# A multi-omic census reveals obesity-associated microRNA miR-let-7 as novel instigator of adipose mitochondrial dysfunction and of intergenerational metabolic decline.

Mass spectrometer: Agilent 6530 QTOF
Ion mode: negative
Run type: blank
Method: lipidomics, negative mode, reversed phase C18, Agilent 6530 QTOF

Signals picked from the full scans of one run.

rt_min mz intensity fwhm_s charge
8.95 400.148 2.5e3 327 -
8.97 739.701 2.8e3 8 -
8.97 223.143 2.6e3 11 -
8.97 155.003 2.1e3 11 -
8.99 101.005 2.5e3 15 -
9.02 374.997 3.2e3 294 -
9.03 449.002 2.2e3 9 -
9.05 283.035 2.6e3 29 -
9.06 441.002 1.9e3 38 -
9.11 221.001 2.0e3 37 -
9.12 305.218 2.5e3 42 -
9.12 217.126 2.8e3 6 -
9.15 225.016 1.8e3 15 -
9.16 59.080 3.6e3 4 -
9.16 155.005 2.5e3 5 -
9.16 376.104 2.0e3 195 -
9.17 223.145 2.5e3 4 -
9.20 269.092 2.1e3 32 -
9.22 449.007 1.9e3 5 -
9.23 359.000 2.9e3 108 -
9.23 321.005 2.3e3 36 -
9.23 752.712 2.3e3 10 -
9.24 335.037 1.9e3 29 -
9.25 159.080 1.8e3 12 -
9.26 155.007 2.4e3 2 -
9.26 722.702 2.2e3 8 -
9.26 836.697 1.8e3 8 -
9.26 365.034 1.8e3 23 -
9.27 113.074 3.3e3 7 -
9.28 782.724 2.4e3 9 -
9.36 113.074 3.5e3 3 -
9.36 197.053 2.2e3 39 -
9.37 159.081 1.9e3 9 -
9.38 101.005 2.7e3 26 -
9.40 155.008 2.2e3 3 -
9.41 217.126 2.6e3 12 -
9.46 223.143 2.7e3 4 -
9.46 447.031 2.0e3 20 -
9.48 456.999 3.5e3 304 -
9.48 766.728 2.1e3 8 1
